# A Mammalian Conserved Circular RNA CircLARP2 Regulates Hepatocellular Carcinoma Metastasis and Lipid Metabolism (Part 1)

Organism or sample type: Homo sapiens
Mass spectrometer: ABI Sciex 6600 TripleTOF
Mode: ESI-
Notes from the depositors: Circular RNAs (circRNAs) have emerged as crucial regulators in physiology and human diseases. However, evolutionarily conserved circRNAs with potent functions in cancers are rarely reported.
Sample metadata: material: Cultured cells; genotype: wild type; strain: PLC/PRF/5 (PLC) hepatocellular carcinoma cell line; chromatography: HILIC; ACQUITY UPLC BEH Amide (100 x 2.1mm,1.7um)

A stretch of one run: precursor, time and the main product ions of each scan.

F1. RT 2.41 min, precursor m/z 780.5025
LARGE [above 40% of base peak] | 61.9875; 730.5289; 730.5517; 762.5113; 780.4955
MEDIUM [10-40%] | 281.2459; 303.2258; 317.2104; 319.2608; 343.2218; 688.4980; 705.5363; 706.5220
SMALL [below 10%] | 140.0055; 255.2369; 295.2654; 297.2825; 304.2298; 500.2689; 698.5073; 731.5509; 763.4894

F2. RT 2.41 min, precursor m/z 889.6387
LARGE [above 40% of base peak] | 129.0525; 730.5479; 780.5662; 889.6276
MEDIUM [10-40%] | 130.0585; 281.2459; 303.2307; 698.4999; 698.5296; 706.5071; 716.5219; 717.4926; 717.5152; 717.5491; 728.5857; 731.5319; 744.5297; 745.5345; 745.5537; 745.5882; 780.4563; 780.4838

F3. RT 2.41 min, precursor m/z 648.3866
LARGE [above 40% of base peak] | 648.3811
MEDIUM [10-40%] | 124.0529; 185.1124; 281.2507
SMALL [below 10%] | 187.0887; 227.1991; 230.1356; 366.1194; 646.3290

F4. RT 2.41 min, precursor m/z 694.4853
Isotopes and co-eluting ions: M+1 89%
LARGE [above 40% of base peak] | 253.2183; 686.5195; 687.5176
MEDIUM [10-40%] | 171.1051; 227.1991; 255.2280; 267.2251; 267.2389; 281.2459; 282.2554; 303.2380; 436.2615; 620.4059; 686.3943; 687.4512; 687.4734; 687.5360

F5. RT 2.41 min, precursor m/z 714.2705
LARGE [above 40% of base peak] | 253.2183; 281.2483
MEDIUM [10-40%] | 279.2278
SMALL [below 10%] | 140.0088; 225.1810; 227.1949; 251.1988; 254.2188; 255.2325; 267.2320; 269.2457; 282.2484; 432.2441; 450.2569; 452.2718; 460.2735; 478.2867; 648.3918; 686.5121; 687.5433; 712.2443

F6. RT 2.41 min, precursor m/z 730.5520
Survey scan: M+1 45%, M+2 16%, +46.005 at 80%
LARGE [above 40% of base peak] | 281.2436; 730.5479
MEDIUM [10-40%] | 241.2138; 253.2206; 255.2347; 267.2320; 714.5073
SMALL [below 10%] | 254.2233; 256.2324; 268.2344; 269.2503; 279.2371; 282.2531; 466.3194; 478.2867; 480.3170; 492.3086; 506.3181; 715.4691; 715.5142

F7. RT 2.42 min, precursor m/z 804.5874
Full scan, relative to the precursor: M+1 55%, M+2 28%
LARGE [above 40% of base peak] | 716.5219; 730.5479
MEDIUM [10-40%] | 253.2139; 790.5300
SMALL [below 10%] | 255.2280; 267.2297; 281.2295; 281.2436; 283.2407; 327.2336; 717.5152; 731.5395; 744.5450; 791.5417; 804.5974

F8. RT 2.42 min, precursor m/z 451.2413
LARGE [above 40% of base peak] | 78.9604; 120.9674; 130.0874
MEDIUM [10-40%] | 96.9747; 255.2304

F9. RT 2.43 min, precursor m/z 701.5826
LARGE [above 40% of base peak] | 253.2141; 279.2327; 281.2485; 282.2533; 698.5116
MEDIUM [10-40%] | 254.2212; 255.2327; 267.2345; 436.2794; 437.2838; 699.4849
SMALL [below 10%] | 227.2099; 239.2083; 241.2140; 256.2371; 267.2184; 280.2479; 283.2599; 418.2552; 418.2811; 436.3029; 672.4734

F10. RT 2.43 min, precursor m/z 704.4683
LARGE [above 40% of base peak] | 701.5304
MEDIUM [10-40%] | 241.2140; 253.2185; 255.2282; 281.2509; 282.2486; 698.5153; 702.5505
SMALL [below 10%] | 227.1993; 228.2065; 254.2168; 256.2281; 269.2436; 419.2473; 419.2732; 423.2039; 436.3000; 437.2867; 445.2592; 466.3137; 480.2927; 687.4666

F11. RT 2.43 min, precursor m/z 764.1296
LARGE [above 40% of base peak] | 744.5494
MEDIUM [10-40%] | 255.2304; 281.2485; 303.2334; 690.4983; 745.5543
SMALL [below 10%] | 227.2036; 282.2533; 301.2132; 329.2425; 478.2870; 480.3051

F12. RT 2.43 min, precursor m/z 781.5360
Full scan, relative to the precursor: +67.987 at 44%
LARGE [above 40% of base peak] | 690.4946; 744.5456; 764.5076
MEDIUM [10-40%] | 303.2309
SMALL [below 10%] | 61.9920; 227.2078; 253.2118; 255.2304; 281.2391; 283.2669; 301.2108; 329.2502; 478.2901; 480.2773; 699.4961; 714.5117; 723.4940; 731.5401; 731.5857; 745.5428; 763.4861; 781.5329

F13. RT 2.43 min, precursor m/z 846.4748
LARGE [above 40% of base peak] | 772.5867
MEDIUM [10-40%] | 87.0055; 281.2556; 744.5609; 764.5076
SMALL [below 10%] | 61.9853; 115.0394; 141.0150; 255.2372; 282.2509; 283.2599; 303.2138; 690.4651; 690.4909; 699.4886; 699.5184; 725.4985; 731.5705; 771.5403; 771.5715; 773.5712; 781.5368

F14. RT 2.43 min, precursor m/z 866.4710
LARGE [above 40% of base peak] | 772.5710
MEDIUM [10-40%] | 764.5115; 846.5916
SMALL [below 10%] | 255.2372; 281.2368; 281.2509; 282.2556; 690.4799; 744.5417; 764.4960; 764.5543; 770.5766; 771.5520; 771.5676; 773.6064; 792.5389; 846.4199; 846.4485; 846.4935; 846.5344; 847.5854; 847.6223

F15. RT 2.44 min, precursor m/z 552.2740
LARGE [above 40% of base peak] | 44.9983; 242.0506; 253.2208; 283.2409; 283.2599; 327.2390
MEDIUM [10-40%] | 214.0499; 327.2517; 355.2615; 478.2963

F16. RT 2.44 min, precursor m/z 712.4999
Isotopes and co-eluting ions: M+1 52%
LARGE [above 40% of base peak] | 253.2163; 688.4875; 712.5073
MEDIUM [10-40%] | 227.1993; 255.2349; 279.2350; 689.4759
SMALL [below 10%] | 251.1990; 267.2368; 277.2123; 281.2462; 282.2533; 293.2361; 452.2602; 478.2870; 686.4796; 686.5200; 687.5439; 688.4211

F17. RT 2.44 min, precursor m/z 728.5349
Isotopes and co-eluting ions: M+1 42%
LARGE [above 40% of base peak] | 714.5042; 728.5332
MEDIUM [10-40%] | 253.2185; 267.2276; 281.2485; 715.4998
SMALL [below 10%] | 255.2327; 279.2303; 282.2604; 283.2527; 293.2458; 450.2662; 464.2859; 478.2901; 715.5298; 726.2405

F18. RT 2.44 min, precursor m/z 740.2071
LARGE [above 40% of base peak] | 279.2303; 281.2485; 728.5446
MEDIUM [10-40%] | 255.2327; 303.2285; 305.2455; 690.5168; 714.4966
SMALL [below 10%] | 78.9617; 253.2118; 256.2326; 267.2322; 277.2077; 277.2217; 280.2291; 283.2551; 304.2325; 452.2632; 476.2702; 478.2901; 690.5463; 729.5424

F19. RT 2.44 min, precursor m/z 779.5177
LARGE [above 40% of base peak] | 740.5252
MEDIUM [10-40%] | 279.2327; 281.2462; 305.2455; 705.5257; 728.5104; 728.5408; 779.5112
SMALL [below 10%] | 61.9831; 61.9909; 61.9942; 241.2118; 253.2141; 255.2304; 256.2326; 303.2285; 304.2374; 478.2840; 635.4127; 690.5094; 704.5184; 705.4772

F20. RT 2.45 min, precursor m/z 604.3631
LARGE [above 40% of base peak] | 171.1016; 253.2208; 305.2529
MEDIUM [10-40%] | 115.0424; 143.0748; 357.2293; 530.3322

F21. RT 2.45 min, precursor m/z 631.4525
LARGE [above 40% of base peak] | 78.9629; 171.1016; 253.2141; 281.2438; 377.2452; 631.4589
MEDIUM [10-40%] | 61.9842; 152.9926; 227.1887; 241.2140; 255.2282; 395.2492; 530.3257; 557.2911; 604.3491

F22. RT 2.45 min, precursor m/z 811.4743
LARGE [above 40% of base peak] | 712.5148
MEDIUM [10-40%] | 253.2096; 279.2350; 726.5510
SMALL [below 10%] | 140.0106; 251.2079; 255.2349; 267.2391; 277.2123; 277.2334; 279.2514; 280.2314; 280.2456; 281.2462; 293.2482; 369.7341; 662.4505; 713.5092; 713.5392; 729.5045; 729.5386; 738.5229

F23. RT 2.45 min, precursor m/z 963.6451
LARGE [above 40% of base peak] | 963.6412
MEDIUM [10-40%] | 170.0427; 179.0342; 204.0630; 281.2556; 712.5148; 724.4845; 742.5341; 743.5184; 743.5567; 744.5379; 744.5724; 770.5532; 776.5090; 811.4761; 811.5041; 811.5641; 811.5801; 812.5652

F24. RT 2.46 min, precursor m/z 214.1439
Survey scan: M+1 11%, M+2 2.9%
LARGE [above 40% of base peak] | 41.9971; 61.9897; 130.0698; 142.0665; 158.0602; 214.1404

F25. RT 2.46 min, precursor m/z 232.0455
LARGE [above 40% of base peak] | 118.0245; 118.0336; 119.0341; 161.0295; 189.0389
MEDIUM [10-40%] | 92.0222; 118.0428; 134.0256; 162.0207; 162.0350; 190.0216; 232.0454

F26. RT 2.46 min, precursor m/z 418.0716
LARGE [above 40% of base peak] | 61.9842; 61.9909; 192.0473; 277.0182
MEDIUM [10-40%] | 282.2438

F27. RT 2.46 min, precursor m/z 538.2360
LARGE [above 40% of base peak] | 74.0039; 171.1016; 187.0966; 192.0511; 366.1386; 464.3223

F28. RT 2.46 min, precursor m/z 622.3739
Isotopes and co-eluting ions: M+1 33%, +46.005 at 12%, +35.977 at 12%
LARGE [above 40% of base peak] | 78.9567; 187.0812; 187.0927; 187.1004; 255.2237; 287.1349; 366.1198

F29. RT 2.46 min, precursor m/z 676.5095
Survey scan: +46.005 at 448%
LARGE [above 40% of base peak] | 227.2014; 662.4758; 676.5132
MEDIUM [10-40%] | 241.2184
SMALL [below 10%] | 199.1729; 213.1525; 213.1791; 224.0734; 228.1916; 228.2107; 255.2371; 256.2258; 283.2527; 283.2787; 452.2841; 466.3107; 466.3289; 660.3798; 662.3962; 662.5228; 663.4346; 663.4708

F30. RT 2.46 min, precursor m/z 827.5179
LARGE [above 40% of base peak] | 714.5116
MEDIUM [10-40%] | 253.2141; 281.2485; 715.5073; 827.5134
SMALL [below 10%] | 254.2212; 255.2304; 279.2256; 478.2932; 690.4909; 715.5599

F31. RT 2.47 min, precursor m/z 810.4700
LARGE [above 40% of base peak] | 728.5258
MEDIUM [10-40%] | 61.9920; 171.1016; 255.2282; 606.3960; 723.4904; 728.5865; 742.5151; 758.5673; 760.5268; 760.5695; 792.5074
SMALL [below 10%] | 171.1126; 211.1366; 227.1951; 253.2141; 256.2327; 267.2231; 281.2345; 305.2505; 417.2387; 506.2871

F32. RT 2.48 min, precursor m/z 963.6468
LARGE [above 40% of base peak] | 963.6415
MEDIUM [10-40%] | 204.0711; 742.5572; 744.5611; 810.4639; 810.5039; 810.5399
SMALL [below 10%] | 158.0426; 180.0151; 205.0719; 728.4993; 728.5296; 728.5562; 742.5036; 743.5339; 799.5363; 810.3799; 810.5679; 810.5999; 810.6279; 811.5043

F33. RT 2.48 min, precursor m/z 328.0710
LARGE [above 40% of base peak] | 57.0328; 59.0117; 150.0127; 151.0195; 167.0147; 168.0222; 241.0461

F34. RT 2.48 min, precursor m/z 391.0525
LARGE [above 40% of base peak] | 74.0088; 192.0473
MEDIUM [10-40%] | 61.9853; 192.0590; 255.2193; 255.2327

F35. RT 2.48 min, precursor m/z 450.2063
LARGE [above 40% of base peak] | 61.9864; 169.1022; 253.2141; 287.1445; 362.0953
MEDIUM [10-40%] | 117.9619; 130.0842; 174.0513; 192.0531; 196.0383; 212.0605; 255.2305; 287.1230; 361.1094

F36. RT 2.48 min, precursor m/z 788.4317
LARGE [above 40% of base peak] | 253.2208; 688.4876
MEDIUM [10-40%] | 255.2327; 714.5081
SMALL [below 10%] | 227.2057; 254.2258; 281.2533; 283.2528; 327.2340; 452.2633; 452.2842; 688.5909; 689.4835; 714.5456; 714.5682; 788.4383

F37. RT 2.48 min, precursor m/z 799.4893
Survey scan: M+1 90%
LARGE [above 40% of base peak] | 688.5024; 714.5156; 788.5015
MEDIUM [10-40%] | 61.9875; 253.2208; 281.2368; 327.2340; 478.2995; 688.4397; 689.5019; 714.4855; 714.5419; 714.5569; 717.5235; 788.4659; 788.5685; 788.5961
SMALL [below 10%] | 227.1994; 253.2029; 254.2235; 255.2395; 279.2327

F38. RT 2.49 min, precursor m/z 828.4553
LARGE [above 40% of base peak] | 754.5671; 799.4966; 799.5880
MEDIUM [10-40%] | 61.9864; 281.2462; 327.2314; 688.4987; 714.5005; 714.5269; 716.5226; 717.5160; 743.5377; 743.5531; 746.5101; 788.5330; 799.6158; 799.6317; 800.4544; 800.5101
SMALL [below 10%] | 253.2119; 254.2168; 255.2350

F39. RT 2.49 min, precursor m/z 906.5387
LARGE [above 40% of base peak] | 743.5301; 754.5632; 799.4609; 799.4926; 828.5042; 906.5267
MEDIUM [10-40%] | 146.9633; 147.0127; 204.0671; 256.2327; 281.2415; 282.2487; 688.4839; 688.5098; 714.4742; 717.4934; 742.5304; 799.5840; 799.6198; 800.4822; 824.5413; 828.4395

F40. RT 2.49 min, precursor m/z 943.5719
LARGE [above 40% of base peak] | 799.4529; 861.5474; 906.5352; 906.6155; 943.5646
MEDIUM [10-40%] | 141.0117; 159.0245; 700.5074; 716.4926; 742.5304; 743.5607; 744.5381; 754.5478; 754.5864; 771.5717; 828.5204; 832.5901; 906.4167; 906.5098

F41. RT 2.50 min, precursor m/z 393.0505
LARGE [above 40% of base peak] | 74.0063; 227.0680
MEDIUM [10-40%] | 59.0084; 192.0414

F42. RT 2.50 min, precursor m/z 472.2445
LARGE [above 40% of base peak] | 171.0666; 192.0531; 196.0421
MEDIUM [10-40%] | 74.0039; 116.9279

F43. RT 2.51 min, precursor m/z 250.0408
LARGE [above 40% of base peak] | 61.9875; 116.9902; 147.0450; 189.0447; 235.1206
MEDIUM [10-40%] | 103.0487

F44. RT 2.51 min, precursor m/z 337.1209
LARGE [above 40% of base peak] | 59.0138; 141.0650; 147.0347; 164.0714; 255.2214

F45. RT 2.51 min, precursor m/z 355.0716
LARGE [above 40% of base peak] | 174.0568
MEDIUM [10-40%] | 41.9980; 59.0171; 165.0520; 255.1047; 255.2371

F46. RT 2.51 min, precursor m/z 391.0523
LARGE [above 40% of base peak] | 61.9886; 74.0087; 192.0453
MEDIUM [10-40%] | 59.0106; 147.0467; 255.2236

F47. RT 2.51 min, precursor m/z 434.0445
LARGE [above 40% of base peak] | 59.0095; 74.0075; 156.9440; 192.0414; 192.0569

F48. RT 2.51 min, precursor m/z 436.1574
LARGE [above 40% of base peak] | 61.9886; 78.9604; 198.0856; 375.2201
MEDIUM [10-40%] | 140.0089; 192.0511; 196.0323; 239.2386; 400.1726

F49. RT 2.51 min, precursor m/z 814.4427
LARGE [above 40% of base peak] | 436.2823; 740.5212; 740.5518
MEDIUM [10-40%] | 61.9853; 196.0362; 198.0876; 279.2256; 281.2485; 436.2940; 688.4873; 716.5186; 716.5336; 716.5486; 740.4792; 782.4954

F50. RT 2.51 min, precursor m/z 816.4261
LARGE [above 40% of base peak] | 742.5453
SMALL [below 10%] | 253.2185; 279.2373; 281.2461; 743.5259; 814.4246

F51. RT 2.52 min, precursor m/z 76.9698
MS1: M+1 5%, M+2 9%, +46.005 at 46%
LARGE [above 40% of base peak] | 59.9741
MEDIUM [10-40%] | 59.9654

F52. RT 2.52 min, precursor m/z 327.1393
LARGE [above 40% of base peak] | 59.0138; 61.9875; 74.0232; 147.0500; 165.0537

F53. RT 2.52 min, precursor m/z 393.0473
LARGE [above 40% of base peak] | 59.0181; 192.0471
MEDIUM [10-40%] | 74.0039; 74.0111; 135.9683; 194.0424

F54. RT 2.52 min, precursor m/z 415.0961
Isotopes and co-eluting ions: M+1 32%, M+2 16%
LARGE [above 40% of base peak] | 59.0160; 74.0075; 192.0452
MEDIUM [10-40%] | 61.9897; 71.9930; 158.0566; 170.1031; 171.0482; 193.0435; 255.1091; 280.2595; 289.0952; 309.2848; 337.2787; 381.2565

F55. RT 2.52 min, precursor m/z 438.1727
LARGE [above 40% of base peak] | 61.9842; 61.9930; 80.9632; 186.0792; 192.0374; 192.0510; 270.8852; 340.1518; 353.1906

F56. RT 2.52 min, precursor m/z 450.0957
LARGE [above 40% of base peak] | 169.0984; 287.1347
MEDIUM [10-40%] | 61.9820; 61.9886; 82.0682; 117.0327; 117.9573; 130.0921; 192.0432; 196.0361; 215.0789; 253.2117; 291.0960; 362.1004; 362.1111; 400.1837

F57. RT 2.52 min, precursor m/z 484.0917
LARGE [above 40% of base peak] | 128.0107; 192.0549
MEDIUM [10-40%] | 41.9980; 74.0026; 127.9455; 192.0374; 250.0533; 281.2413; 287.1371; 404.1286; 450.2093

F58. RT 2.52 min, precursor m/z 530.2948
LARGE [above 40% of base peak] | 303.2381; 305.2404
MEDIUM [10-40%] | 99.0082; 190.0641; 192.0452; 242.0461; 255.2280; 259.2372; 481.3123; 486.0961; 528.3146

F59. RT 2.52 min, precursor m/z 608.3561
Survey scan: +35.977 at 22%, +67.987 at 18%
LARGE [above 40% of base peak] | 44.9964; 87.0120; 281.2413; 282.2484; 305.2356; 480.3048; 524.2658; 534.3032; 534.3519

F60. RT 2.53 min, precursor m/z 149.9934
LARGE [above 40% of base peak] | 92.0316; 120.0480
